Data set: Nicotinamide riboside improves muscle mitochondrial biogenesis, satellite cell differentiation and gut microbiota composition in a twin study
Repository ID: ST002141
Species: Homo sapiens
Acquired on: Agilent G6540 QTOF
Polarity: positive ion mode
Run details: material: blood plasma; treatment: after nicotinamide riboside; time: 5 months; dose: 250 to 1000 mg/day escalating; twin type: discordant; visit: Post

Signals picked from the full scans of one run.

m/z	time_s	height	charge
170.130	381	5.0e2	-
513.418	381	4.5e2	-
190.118	382	1.2e3	-
435.321	382	7.4e2	-
104.071	382	1.3e3	-
248.113	382	7.5e2	-
644.493	382	3.7e2	-
628.500	383	4.7e2	-
279.162	383	3.9e2	-
493.082	384	9.1e2	-
199.133	384	6.6e2	-
389.969	384	4.3e2	-
242.223	384	4.1e2	-
288.290	384	1.6e3	-
162.074	384	5.5e2	-
157.061	384	4.9e2	-
116.033	385	6.2e2	-
367.001	385	4.7e2	-
538.538	385	4.4e2	-
112.039	385	3.7e2	-
824.071	386	1.7e3	1
1081.990	386	7.8e2	-
1428.003	386	5.3e2	-
243.134	386	4.9e2	-
381.341	386	4.8e2	-
712.006	386	4.6e2	-
279.157	386	3.9e2	-
1036.029	386	1.5e3	-
1405.013	386	1.1e3	-
1092.954	386	8.8e2	1
1382.037	386	7.6e2	-
1404.014	386	5.9e2	-
1421.990	386	5.3e2	-
497.425	386	5.1e2	-
303.028	386	4.9e2	-
72.081	386	4.8e2	-
88.039	386	3.8e2	-
1406.019	387	1.7e3	1
1436.953	387	1.4e3	1
1059.006	387	1.3e3	-
150.076	387	7.6e2	-
1091.949	387	7.4e2	-
203.064	387	6.7e2	-
1090.948	387	6.1e2	-
1434.958	387	5.6e2	1
1035.026	387	5.3e2	-
235.093	387	5.3e2	-
247.092	387	5.1e2	-
168.120	387	5.1e2	-
331.055	387	4.7e2	-
1221.524	387	3.7e2	2
345.022	387	2.0e3	-
1383.034	387	1.5e3	1
690.022	387	1.1e3	-
227.175	387	8.0e2	-
212.145	387	7.2e2	-
132.066	388	9.7e2	-
336.316	388	5.7e2	-
703.514	388	5.3e2	-
1458.941	388	4.6e2	-
1403.014	388	4.2e2	-
370.001	389	9.2e2	-
302.020	389	6.7e2	-
142.098	389	5.5e2	-
876.019	389	5.3e2	-
157.134	389	4.6e2	-
789.994	389	4.3e2	-
746.950	389	4.1e2	-
1420.990	389	4.0e2	-
1075.977	389	3.8e2	2
285.297	389	3.8e2	-
367.991	389	1.8e3	-
232.014	389	7.1e2	-
786.953	389	6.8e2	-
737.989	389	4.7e2	-
266.224	389	4.1e2	-
512.415	390	1.1e3	-
713.002	390	9.0e2	-
787.950	390	8.7e2	-
193.141	390	8.2e2	-
344.014	390	7.9e2	-
381.984	390	7.7e2	-
311.125	390	6.4e2	-
1058.011	390	6.2e2	-
272.235	390	4.5e2	-
468.091	390	4.4e2	-
809.932	390	4.3e2	-
1104.979	390	3.9e2	-
1082.996	390	8.1e2	-
273.042	390	5.8e2	-
1080.988	390	4.9e2	-
675.674	390	4.2e2	-
487.947	391	1.4e3	-
537.535	391	8.7e2	-
389.973	391	8.5e2	-
516.103	391	6.2e2	-
146.081	391	5.0e2	-
155.081	391	4.3e2	-
736.990	392	1.1e3	-
308.293	392	9.5e2	-
735.983	392	9.0e2	-
707.490	392	5.5e2	-
494.070	392	1.4e3	-
493.064	392	1.1e3	-
276.194	392	6.0e2	-
584.472	392	5.2e2	-
114.065	392	4.5e2	-
544.094	393	1.9e3	-
868.121	393	1.3e3	-
70.065	393	1.1e3	-
543.086	393	1.1e3	-
867.115	393	9.6e2	-
889.092	393	7.8e2	-
114.055	393	7.5e2	-
116.071	393	6.8e2	-
521.104	393	1.7e3	-
141.066	393	6.2e2	-
351.327	393	4.3e2	-
395.165	393	4.0e2	-
145.076	394	4.6e2	-
171.149	394	3.9e2	-
128.082	394	3.7e2	-
164.092	395	1.2e3	-
129.102	395	8.7e2	-
193.142	395	5.5e2	-
758.967	395	4.7e2	-
312.325	395	4.5e2	-
435.319	395	5.9e2	-
181.133	395	5.0e2	-
169.132	395	4.2e2	-
336.323	396	6.4e2	-
171.076	396	5.0e2	-
199.130	397	8.7e2	-
390.982	397	8.4e2	-
488.956	397	5.5e2	-
527.436	397	4.6e2	-
155.118	397	4.6e2	-
203.064	397	4.3e2	-
570.462	397	7.8e2	-
226.181	397	6.4e2	-
229.199	397	4.8e2	-
111.055	397	4.1e2	-
152.118	397	3.7e2	-
204.154	398	1.6e3	-
251.185	398	5.5e2	-
453.399	398	4.1e2	-
358.368	398	3.9e2	-
244.191	398	8.3e2	-
487.951	398	6.5e2	-
311.313	398	6.4e2	-
208.132	398	4.4e2	-
213.194	398	4.0e2	-
377.328	399	6.7e2	-
226.160	399	6.6e2	-
322.286	399	5.4e2	-
513.422	399	4.3e2	-
149.024	400	6.7e2	-
103.050	400	3.8e2	-
157.061	400	7.0e2	-
125.987	400	4.8e2	-
425.367	400	4.6e2	-
150.112	400	4.4e2	-
421.999	400	3.9e2	-
123.085	401	1.2e3	-
348.022	401	1.1e3	-
208.135	401	6.4e2	-
409.370	401	3.7e2	-
424.003	401	3.7e2	-
556.442	401	7.5e2	-
724.981	401	5.5e2	-
139.052	401	4.2e2	-
384.347	402	1.1e3	1
380.337	402	9.6e2	-
746.961	402	5.4e2	1
182.961	402	4.0e2	-
184.144	403	6.4e2	-
325.200	403	4.5e2	-
571.460	403	4.8e2	-
725.978	403	4.0e2	-
563.092	404	9.7e2	1
585.073	404	8.2e2	-
428.336	404	7.1e2	-
617.028	404	6.0e2	-
272.232	404	4.5e2	-
171.149	404	4.1e2	-
239.064	404	1.4e3	-
455.139	404	1.1e3	-
595.044	404	8.7e2	-
261.047	404	6.1e2	-
262.138	404	5.8e2	-
139.048	404	4.7e2	-
420.996	404	4.1e2	-
189.088	405	8.6e2	-
193.142	405	7.7e2	-
162.112	405	5.4e2	-
90.935	405	4.6e2	-
165.111	405	4.3e2	-
607.047	405	4.0e2	-
419.998	406	7.9e2	-
527.434	406	5.5e2	-
